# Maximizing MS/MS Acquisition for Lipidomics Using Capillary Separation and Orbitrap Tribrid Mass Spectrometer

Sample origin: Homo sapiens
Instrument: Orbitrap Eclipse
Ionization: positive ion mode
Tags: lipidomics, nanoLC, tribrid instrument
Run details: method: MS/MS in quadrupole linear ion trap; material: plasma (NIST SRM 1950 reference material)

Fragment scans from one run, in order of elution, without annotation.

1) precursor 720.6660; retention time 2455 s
         m/z    intensité
=========================
     74.0110         1000
    184.0511          471
    351.3451           20
    352.2231           27
    369.4021           43
    540.7241           20

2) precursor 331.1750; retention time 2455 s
         m/z    intensité
=========================
     54.9150           86
     56.9940           85
     69.0380           42
     71.1011           51
     81.0680           57
     83.0840           46
     85.0700           32
     88.0751           27
     91.0450           91
     98.9710         1000
    101.0470           35
    102.1420           32
    108.0990           99
    109.0800           50
    117.1221           65
    120.9580           53
    123.1111           36
    135.1220           42
    137.1691           39
    147.1300           26
    148.8700           48
    149.9800           53
    161.1230           47
    167.9440           28
    170.1160           28
    176.9911           60
    201.1820           29
    205.1760           28
    210.0040           26
    219.1171           31
    228.8820           74
    233.1390           25
    271.0470          108
    278.1981           29
    289.2650           46
    313.1471           75

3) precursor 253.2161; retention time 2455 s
         m/z    intensité
=========================
     55.0430          111
     57.0720          684
     58.9110          164
     66.9170          127
     69.0000          369
     70.9140          135
     81.0440          327
     83.0431          218
     85.0130          182
     93.0220          134
     95.0110          499
     97.0640          346
     98.9481          792
    105.1261          253
    107.1050          146
    109.0870          302
    120.9791          141
    123.0270          413
    135.1391          108
    137.1261          108
    140.9740          823
    151.1430          218
    154.9551          135
    157.0250          132
    164.9000           92
    166.9610          108
    168.9841           92
    178.9411          201
    182.9830          113
    192.9841           91
    197.1210         1000
    211.1391          211
    217.1740          135
    225.2531          136
    229.1200          138
    235.0201          136

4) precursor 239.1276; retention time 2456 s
         m/z    intensité
=========================
     54.8921           79
     57.0030          344
     58.9650           57
     69.0711           60
     71.0260           86
     73.0820          399
     81.0970           90
     85.0120           68
     89.0380          305
     90.9240          618
     95.0770          149
     97.1160          104
    101.0820           31
    105.0670          218
    109.0570          177
    111.0360           67
    119.1620           77
    121.0570           74
    123.0940          133
    132.9700          163
    135.1400           33
    137.0241           73
    149.0370          101
    151.0661           67
    154.8721           30
    161.1650           32
    162.9921           80
    164.8870           50
    177.1120           39
    179.1150           79
    183.1100           61
    193.1380           66
    194.9870           43
    203.2071           47
    210.9721           48
    221.0831         1000

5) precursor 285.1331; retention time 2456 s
         m/z    intensité
=========================
     56.9580          817
     62.8890          253
     69.0450          363
     71.0480          395
     81.0561          244
     82.9560          146
     88.1160          745
     89.0701          212
     94.9800          284
     99.0950          623
    107.1070          223
    109.1491          340
    123.1071          219
    125.0300          212
    135.0830          233
    142.0361         1000
    143.0990          570
    144.1450          806
    145.0220          136
    147.0610          227
    153.1141          139
    158.9040          175
    161.0060          146
    173.1240          169
    175.0741          147
    191.2290          137
    197.0390          181
    201.1431          210
    210.9960          174
    216.1080          155
    227.0881          159
    242.9641          144
    243.2840          138
    267.0890          295
    268.9420          835
    271.0210          423

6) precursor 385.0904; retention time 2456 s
         m/z    intensité
=========================
     72.9840          136
     91.0020          134
     98.9410          109
    102.1240           53
    123.0790           26
    149.0031          139
    159.9771           34
    167.0101          155
    202.1190           26
    221.0990          350
    225.0280          865
    227.0381          129
    239.0860          437
    281.0210           47
    283.0401           23
    295.0681          164
    298.9661          222
    313.0210           30
    356.7260         1000

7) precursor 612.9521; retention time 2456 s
         m/z    intensité
=========================
    299.1330           35
    301.1840           69
    352.9491           64
    353.7420          601
    356.9160          114
    358.9650           41
    369.6820           62
    380.9081           41
    381.7331         1000
    396.0091           77
    396.6861          434
    397.1620          213
    397.7621          175
    398.3170           35
    398.9991           35
    423.4321           54
    423.8810          627
    437.9100           53
    438.7921          272
    439.2460           88
    440.0950           50
    464.7970           39
    465.8170          631
    466.4390           43
    478.4191           42
    480.6651          166
    481.1371          107
    481.8250           41
    507.7940          210
    508.1900          311
    513.8370           48
    522.7170          191
    523.2430          112
    526.3620           45
    550.0060          322
    590.2450           46

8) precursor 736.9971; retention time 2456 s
         m/z    intensité
=========================
     87.9340          249
    102.1070          143
    281.9930          203
    299.3591          242
    334.1630          198
    384.6501          392
    399.4441          245
    399.9200          381
    426.8100          520
    454.9120          207
    468.6730          464
    469.1120          299
    469.5181          186
    498.5020          170
    499.4940          150
    510.8830          654
    514.8650          479
    516.1020          147
    524.7860          149
    525.7780          351
    537.7520          191
    552.8640         1000
    553.6960          193
    575.3120          223
    584.5450          233
    585.0311          173
    616.8720          146
    619.6830          308
    620.1460          391
    637.7230          161
    650.3790          166
    658.9850          658
    659.3830          266
    678.8080          161
    690.9850          183
    695.1830          158

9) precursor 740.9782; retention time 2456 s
         m/z    intensité
=========================
    183.0710           83
    184.0181         1000
    185.0141          246
    186.0260          177
    353.8080           77
    386.7170           71
    396.6580           75
    408.9520           77
    409.8380          181
    419.3990          100
    439.1630          160
    445.5010           70
    451.8420          212
    465.0160           72
    467.0210          341
    467.5470          197
    491.0661          165
    493.8880          114
    495.2570          228
    508.7340          379
    511.7621           85
    512.8611           79
    522.9050          195
    523.5721          172
    535.9100          444
    536.2400           76
    575.9450          130
    612.9790          127
    614.7610           76
    617.9380          321
    620.3000           69
    633.0000          109
    634.1551           97
    641.5500          112
    698.9871           92
    723.4750          125

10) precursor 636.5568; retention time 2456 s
         m/z    intensité
=========================
    123.0711          192
    184.0900          315
    337.3221          597
    337.6660          232
    339.1100          502
    356.7990          328
    358.8220          309
    386.7161          245
    399.7190          305
    400.8751         1000
    401.7850          195
    402.6591          222
    412.8350          376
    414.7180          190
    415.8391          245
    428.3170          260
    428.7930          261
    441.8150          196
    442.7070          331
    443.8940          314
    454.7220          196
    469.7200          376
    470.8840          603
    484.7690          593
    485.2150          405
    485.7271          266
    498.9240          432
    499.8560          380
    511.8871          511
    512.9900          683
    528.0790          302
    539.0230          298
    543.3071          178
    554.8830          251
    601.5941          938
    620.8921          282

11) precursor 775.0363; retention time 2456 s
         m/z    intensité
=========================
    184.1490          213
    221.1500          106
    224.9931          112
    297.0800           84
    314.3890          793
    355.7490          248
    370.9030          122
    382.7830          148
    383.8150          465
    398.9340          151
    399.9710          122
    424.7750          185
    425.8560          704
    440.7031          364
    466.7620           89
    467.8900          825
    482.9030          406
    494.7590           76
    508.7740          133
    509.9530         1000
    513.8181          676
    514.9000          157
    521.2690           77
    524.9560           78
    526.0390          133
    540.9871          155
    541.7960          946
    552.0680          161
    563.0601          100
    563.7630           99
    576.9741          113
    577.9940          634
    590.9200          252
    605.0601          652
    620.9190           84
    715.0361          698

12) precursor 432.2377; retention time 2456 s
         m/z    intensité
=========================
     57.0170           29
     68.8860           32
     74.0580           30
     82.9880           21
     91.0410           25
    102.0230           32
    107.0010           41
    111.1240           21
    119.1571         1000
    123.0301           24
    135.0730          356
    147.0311           29
    159.0060           29
    167.1890           39
    281.1760           46
    343.9991           22
    355.2080           40
    361.8900           45

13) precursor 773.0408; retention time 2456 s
         m/z    intensité
=========================
    166.8961          307
    167.9880          256
    184.0750          726
    220.9030          486
    221.2650          410
    222.0411          448
    224.9760          959
    225.9940          532
    239.1190          917
    240.0561          305
    281.0090          227
    282.1060          296
    295.1430         1000
    296.1830          365
    298.9700          488
    353.8170          339
    368.8550          379
    369.2440          257
    369.9060          307
    370.2581          269
    381.7270          430
    423.9680          772
    465.7820          498
    480.8250          389
    507.7390          970
    508.1111          593
    511.5491          545
    512.0120          448
    513.0400          350
    523.8390          313
    534.9581          323
    539.7791          902
    550.0320          412
    576.0340          838
    603.0190          595
    713.0911          628

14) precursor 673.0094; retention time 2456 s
         m/z    intensité
=========================
    201.1370           85
    352.8010          554
    354.8461          138
    359.2720           92
    360.2471          148
    368.7990          136
    380.6670          468
    381.2050          158
    394.8090           86
    395.4051          219
    395.8550          602
    400.8990          131
    423.1770          295
    437.7180          250
    438.1600           88
    464.8130          627
    465.2520          257
    479.7610          141
    480.1130          233
    480.4400          117
    480.8400          132
    493.8620          146
    506.6730          209
    507.0461          411
    507.4481           87
    508.7420          131
    521.9200          450
    522.6000           86
    548.4660           91
    548.9921         1000
    549.4150           91
    551.6921          240
    553.9431          138
    571.0571          135
    572.2050          115
    639.3020          238

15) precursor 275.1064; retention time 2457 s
         m/z    intensité
=========================
     44.9440           50
     56.9550          169
     69.0060          113
     81.0391          131
     83.0640           88
     87.0831           60
     89.0290           86
     93.1220           75
     95.0841          274
    105.0591         1000
    111.0340          123
    119.1170           93
    121.0140           83
    123.0960          336
    135.0550           98
    137.0140           74
    147.0251           90
    149.0060          206
    161.1631           93
    163.0310           68
    164.9630          110
    173.0450          123
    174.9780           83
    177.0891           85
    187.1900          118
    189.0190           51
    191.1781           99
    197.0300          409
    201.1530           92
    205.0051           62
    217.1961           55
    219.0410           77
    229.2311           99
    232.9381           57
    247.2030           76
    257.1641          428

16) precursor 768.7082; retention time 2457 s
         m/z    intensité
=========================
     86.0890           30
    184.0741         1000
    341.2110           35
    467.4301           22
    495.5090          111
    523.5720          101
    551.5751           25
    627.6630           77

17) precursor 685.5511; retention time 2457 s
         m/z    intensité
=========================
     85.0860           21
     91.0460           32
     94.9830           61
    149.0200           46
    158.9881           28
    163.9590           20
    220.9550           25
    225.0240           32
    238.9360           28
    239.2760           36
    243.0800           22
    254.1210           27
    284.8830           31
    300.0381           20
    317.1581           27
    346.3180           23
    355.1910           37
    355.9890           74
    356.3880           53
    358.9431          172
    360.0010          109
    393.2490           21
    402.2161           22
    429.2350          154
    430.1800           31
    484.9550           24
    570.5610         1000
    571.2830           32
    642.4890           21
    667.7571           32
    669.3350           22

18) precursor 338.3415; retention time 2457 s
         m/z    intensité
=========================
     54.9370          381
     57.0120          928
     57.9940          193
     68.9940          436
     70.0420          183
     71.0180          407
     73.0940          207
     74.0050          195
     82.1150          227
     84.0010          185
     85.0490          253
     95.0310          349
     97.0020          377
    100.1101          914
    102.0800          234
    110.0420          184
    111.0351          296
    121.1220          269
    123.0040          187
    149.0170          218
    164.1801          196
    165.0101          344
    176.9730          209
    179.0430          165
    182.1800          471
    193.1650          174
    209.2220          735
    210.0910          824
    213.2690          784
    220.9670          214
    227.1890         1000
    249.1370          488
    276.7730          536
    283.2050          187
    322.1330          190
    323.7360          181

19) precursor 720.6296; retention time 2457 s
         m/z    intensité
=========================
     74.0240         1000
     86.0020           45
    124.8921           30
    184.0220          613
    351.8170           22
    369.4110           36
    444.2710           21
    526.8560           24
    685.4110           25
    702.5430           25

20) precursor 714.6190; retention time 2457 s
         m/z    intensité
=========================
     81.0330           58
     95.0591           58
     97.0730           32
    107.1350           40
    109.0160           48
    123.1270           36
    134.9600           33
    149.0330           54
    161.1010          172
    165.2060           35
    175.1741           53
    183.9941           37
    189.1901           33
    219.2391           36
    257.1981           47
    368.8080           33
    369.3630         1000
    370.7890           36
    384.1031           33
    397.7271           47
    398.6711           49
    424.7870           62
    426.0491          148
    440.6900           55
    441.1690           84
    467.9770          130
    482.8690          105
    509.8091          223
    510.4081           36
    513.6260           44
    541.8021           72
    551.5700           79
    578.0030          172
    590.7831           42
    604.9420           91
    714.6230          150

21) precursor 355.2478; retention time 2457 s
         m/z    intensité
=========================
     56.9090          234
     71.0780           31
     73.0531          700
     74.9060           24
     81.0650           24
     91.0400          614
     95.1310           40
     97.1010           29
     98.9070           24
    107.0990           22
    109.0690           35
    113.0760           22
    123.0000           57
    133.0890           31
    135.0870           33
    137.0551           27
    147.0270           32
    149.0601           42
    151.1020           41
    153.0441           21
    161.1140           54
    165.0420           43
    175.2010           42
    179.1371           24
    193.1910           33
    197.1740           45
    211.0480           29
    221.1500           64
    231.1530           33
    249.1320          250
    267.1460          203
    268.9460          129
    277.2090           82
    284.9750         1000
    295.1080           22
    337.1540           33

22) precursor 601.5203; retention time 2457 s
         m/z    intensité
=========================
     67.0350          494
     69.1030          474
     71.0180          108
     78.9601          140
     81.0571         1000
     82.0540          158
     83.0971          533
     85.0820          117
     93.1010          236
     96.0950          231
     98.1290           95
     99.0480           87
    107.1200          191
    109.0510          572
    110.0991          186
    111.1441          239
    119.1050           97
    121.1151          383
    122.0841          147
    124.1630          113
    133.1420          147
    135.0731          408
    136.0720          134
    136.9980          145
    147.0910           86
    149.0660          233
    151.0730          101
    161.0741          129
    163.1201          219
    245.1580          103
    247.2030          107
    248.1910           88
    263.2250          146
    264.2620          180
    265.1930          268
    266.2010          220

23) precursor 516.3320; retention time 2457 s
         m/z    intensité
=========================
     73.9940          113
     81.0020           84
     83.9970           41
     85.0590          546
     89.1241           75
     89.9260           77
     98.1000           91
    100.8940           59
    115.0580           62
    119.0471          964
    122.0350           42
    127.0390          121
    132.9150          132
    135.1270          170
    149.0890           41
    155.0461           82
    159.1991           71
    184.2060           62
    193.0540           59
    194.8650           69
    274.2610           49
    281.0730           62
    284.3530           87
    293.1810          100
    305.3040           46
    327.0470          498
    353.7360           61
    355.3130         1000
    378.7230           80
    386.7430           48
    412.3940           62
    415.0050          174
    431.0370           60
    460.3390          190
    469.9900          103
    474.2480           56

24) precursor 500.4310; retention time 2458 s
         m/z    intensité
=========================
     55.9361           32
     58.9420           68
     74.0611         1000
    117.1490           20
    170.8760           21
    175.0990           23
    185.0550           70
    203.1520          156
    306.2881           49
    398.3121           22
    444.2501           47

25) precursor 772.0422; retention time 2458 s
         m/z    intensité
=========================
     85.9710           64
     91.0380          119
    149.0090          130
    167.0820          212
    184.0180          376
    185.0691           78
    221.1230          592
    225.0510          667
    239.0830         1000
    268.2550           95
    280.9400          182
    295.1180          540
    298.9680          517
    312.9020           48
    313.2980           79
    352.7791           60
    368.7731           91
    369.1680          167
    422.7110           70
    464.7401           63
    489.8720           51
    490.3771           63
    506.8741          178
    507.2171           53
    511.0061          146
    515.3541           60
    523.3150           51
    524.9630           56
    533.7660           51
    539.1250           94
    552.7980           53
    561.1060           67
    588.2530           69
    617.6470           73
    644.3531           52
    712.0700          182

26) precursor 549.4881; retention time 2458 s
         m/z    intensité
=========================
     66.9830           25
     69.0350           65
     71.0401           64
     72.9761           44
     81.0600           91
     83.0960           99
     84.9920           49
     91.1050           56
     95.1220           97
     96.0661           24
     97.0070           67
     98.0451           23
    124.0831           34
    135.1350           31
    149.0190          219
    167.1131          198
    221.1080          733
    223.0511           29
    225.0160          504
    227.0901           94
    237.2780           38
    238.1730           60
    239.0280         1000
    240.0820           33
    281.0140           89
    285.0140           31
    295.1430          368
    299.0490          324
    313.0390           75
    354.9780          128
    369.0771          314

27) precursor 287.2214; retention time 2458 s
         m/z    intensité
=========================
     56.9410          387
     62.9520          280
     64.9071          160
     69.0790         1000
     71.0640          231
     72.9290          137
     80.9470          366
     83.0900          266
     84.9670          198
     93.1130          251
     95.0230          400
     97.1260          268
     99.0220          916
    104.9730          166
    109.1280          407
    113.0181          140
    119.0071          180
    121.1290          413
    123.1570          304
    125.0021          180
    133.1790          303
    135.0741          607
    147.1360          435
    149.0940          261
    157.0531          124
    158.9761          190
    161.0341          545
    163.0290          213
    175.1280          430
    177.0421          133
    185.0631          164
    203.0400          176
    217.1720          202
    259.2910          123
    269.0770          473
    270.9030          364

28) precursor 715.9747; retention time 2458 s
         m/z    intensité
=========================
    358.9560          129
    384.8391          361
    385.7520          216
    386.6680          400
    386.9901          355
    400.6700          221
    401.7330          139
    402.8050          160
    427.6781          297
    428.6870          553
    429.0610          160
    443.8331          388
    468.7930          288
    470.0311          129
    470.6790          476
    471.0550          358
    474.7470          128
    484.8070          155
    485.9710          220
    495.8080          213
    512.9371         1000
    514.1111          136
    516.8550          201
    523.4710          144
    523.8370          282
    524.8380          147
    526.6381          145
    527.8960          168
    544.8190          207
    551.9830          200
    565.9040          132
    567.0440          212
    580.9100          568
    607.9811          375
    657.8290          191
    700.8240          128

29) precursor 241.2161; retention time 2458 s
         m/z    intensité
=========================
     54.9840          653
     56.9720          984
     69.0070         1000
     71.0050          193
     72.9930          232
     81.0090          214
     83.0560          858
     85.1090          434
     87.0570          119
     91.0671          293
     93.0780          170
     95.0270          364
     97.0580          574
    105.0150          474
    107.0081          323
    109.1200          341
    114.0381          276
    121.0341          170
    122.9410          204
    131.1131          147
    132.8220          135
    134.9640          597
    137.1561          150
    139.1131          132
    149.1330          342
    157.0620          239
    159.0141          218
    167.2040          216
    170.9980          357
    177.0760          165
    181.1580          329
    185.0900          505
    195.1390          287
    199.0860          313
    213.1541          482
    223.0260          774

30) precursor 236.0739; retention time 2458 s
         m/z    intensité
=========================
     56.0120           79
     56.9771          417
     58.0051          160
     58.9560           47
     70.9890           22
     76.9700           81
     81.0870           26
     88.9760           25
     93.0390           35
     95.0561          483
    101.1161           38
    104.0350          102
    105.0111          106
    107.0520           26
    110.0950           23
    120.0500           22
    124.0281           26
    132.9920           28
    134.1621           22
    135.0740           53
    141.0280          614
    151.0281           20
    151.9670           28
    177.9971           39
    179.1400          143
    180.0860          332
    208.0961           29
    218.2160           26
    219.0901         1000

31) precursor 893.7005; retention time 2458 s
         m/z    intensité
=========================
    146.9500          195
    183.8750           37
    184.1800           35
    226.9681           47
    245.0290           36
    287.2610           43
    319.0560           41
    319.3810          135
    339.0360           37
    371.2810           41
    496.4010           35
    523.8810           45
    571.8870           45
    575.8361          105
    581.8511           73
    582.9800           44
    594.6981           39
    603.4310           75
    603.8400           84
    611.6490           44
    613.2380           38
    625.2900          143
    625.6400          297
    650.4861           42
    663.6640           42
    700.4480           49
    734.9900           47
    749.6320          432
    750.4240           51
    750.8100           43
    776.8701           65
    808.3441           35
    808.6800          474
    835.8881           53
    875.8300           47
    893.7070         1000

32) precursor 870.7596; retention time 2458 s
         m/z    intensité
=========================
     79.0280          115
     80.9910          354
     83.0370          149
     93.0401          130
     97.0401          118
    106.9970          110
    109.1020          209
    119.0031          103
    121.1350          151
    122.9830           93
    131.1410           71
    133.0761           99
    135.1070          121
    137.1390           58
    146.9991           83
    149.1941          110
    163.0221          142
    184.0980          191
    233.1891           69
    239.2630           87
    263.0570          137
    285.2761           64
    311.1070           62
    313.2800          171
    337.2740          178
    339.1810          118
    549.4771          418
    551.5630          116
    571.6090          273
    573.5030         1000
    575.5270          873
    597.4910          609
    599.5720          486
    601.5860           87
    603.4280          183
    603.7380           74

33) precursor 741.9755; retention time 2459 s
         m/z    intensité
=========================
     81.0531          165
    184.1720          264
    376.8620           78
    382.9830          268
    398.9080          142
    410.8670          390
    424.8940          181
    425.6780          195
    427.6890          157
    428.4340           92
    431.8960          102
    440.1610           97
    452.6930          667
    467.9160          244
    468.5130           80
    480.7890           85
    482.9960           88
    488.7671          129
    492.7360           88
    494.7050          361
    495.1601          156
    508.3101          135
    509.7841         1000
    510.2340          131
    512.8730          118
    523.9131          140
    536.7300          644
    537.0480          664
    577.1351          174
    609.9940           89
    618.8810          699
    619.3160          225
    640.2500           83
    687.3041           81
    699.8621          190
    718.3260          158

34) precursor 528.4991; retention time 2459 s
         m/z    intensité
=========================
     85.0330           26
     86.1050           45
    104.1391          687
    184.1160         1000
    257.9670           23
    284.1870           20
    346.2870           26
    511.3551          164
    511.7520           52

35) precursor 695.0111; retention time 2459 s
         m/z    intensité
=========================
     72.9460          148
     91.0811           83
    148.9841          337
    167.0331          299
    221.0150          734
    225.0570          762
    226.9650           80
    239.0901         1000
    281.0400          112
    295.1151          426
    299.0370          651
    312.9041           94
    313.2360           38
    355.0140          101
    358.7470           42
    359.1781           31
    369.0201          479
    386.6630           83
    388.0481           33
    401.8441           33
    428.8701           37
    429.7520          111
    431.8300           32
    443.8520           43
    471.9800           56
    504.1911           42
    513.8880          133
    528.9370           57
    554.9781           45
    555.6071           58
    556.0860          330
    561.2350           33
    587.8670          160
    633.7020           45
    638.0740           33
    680.2401           33

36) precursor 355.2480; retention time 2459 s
         m/z    intensité
=========================
     56.8960          342
     57.9640           54
     59.9610           46
     68.8920           81
     70.9990          220
     73.0740          790
     74.0321          215
     81.0470           65
     83.0101           51
     85.0490           78
     86.0220           56
     91.1141          606
     92.0510          241
    115.0100           46
    124.9050           62
    136.0581           58
    142.9820           68
    149.0270           77
    160.9640           36
    165.0960          102
    176.0990           90
    177.1530           61
    193.2460           53
    198.1461           55
    224.0821           49
    232.0840           56
    249.1820          185
    250.1130          186
    268.1871          101
    268.9760           44
    270.1350           87
    284.8770          305
    285.2250          141
    285.9120         1000
    299.0740           40
    338.2850           46

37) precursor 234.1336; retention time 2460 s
         m/z    intensité
=========================
     54.9050          107
     56.9450          161
     68.9270           77
     71.0810           92
     72.9080           32
     80.9951           27
     83.1121          134
     89.0561          107
     93.0681           52
     94.9991           41
     99.0560           71
    101.0240          177
    106.0700           29
    109.0370           22
    111.0410          612
    124.9440           20
    126.9871           67
    129.0210          196
    135.0120           37
    147.0600           76
    155.0441          796
    155.9121           22
    159.9781           76
    172.9970         1000
    177.9930          102
    192.1421           82
    198.1590           22
    199.0450          134
    203.8501           42
    205.9471           37
    216.1520           33
    217.1880          789

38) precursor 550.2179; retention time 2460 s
         m/z    intensité
=========================
    149.9121           21
    166.9901           29
    221.0910           48
    222.0401           86
    222.9941           38
    224.0641           33
    224.9741           41
    226.0091           43
    227.0131           26
    239.0181           72
    240.0320           57
    241.0520           82
    241.9510           21
    296.1211           40
    298.1360           33
    299.9040           38
    300.9540           24
    356.0060           27
    356.7430          306
    371.9700           47
    383.8331           38
    384.7230         1000
    398.7920           22
    426.8650          626
    468.8630          358
    497.2460           25
    510.8670          177

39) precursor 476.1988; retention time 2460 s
         m/z    intensité
=========================
     81.1100          251
     88.0060          253
     91.0860          187
    141.9670         1000
    149.1051          325
    151.0821          222
    167.1730          441
    168.0021          348
    169.0331          310
    221.0150          405
    222.1340          638
    223.0470          570
    224.2230          304
    225.0730          279
    226.0770          458
    227.0530          605
    228.1140          635
    234.1710          184
    239.1130          459
    240.0110          539
    241.0840          543
    242.0200          227
    284.0100          209
    285.0110          404
    296.1250          396
    297.0381          459
    298.0230          874
    299.0611          277
    299.9530          480
    300.6730          209
    301.0410          309
    334.7341          319
    370.9800          454
    372.1100          992
    412.2531          224
    461.3980          188

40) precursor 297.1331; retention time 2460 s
         m/z    intensité
=========================
     54.9151          211
     58.8940           31
     69.0470          119
     71.0921           66
     73.0600          303
     75.0420           38
     79.0440           42
     81.0880          107
     83.0810          113
     85.0541           80
     91.0990          248
     95.0810           95
    111.1370           43
    121.1011           45
    123.0171           54
    135.0630           37
    139.1340           64
    153.0090           48
    159.1050           33
    163.1060           46
    181.1130           56
    199.2251           37
    208.9930           30
    224.8100          151
    225.1950          130
    226.1170          174
    227.0901         1000
    228.8980           97
    232.9411           32
    251.0621           32
    254.8300           32
    266.8110           32
    279.2751           87
    280.8631           55
    281.2280           76
    283.0251          186
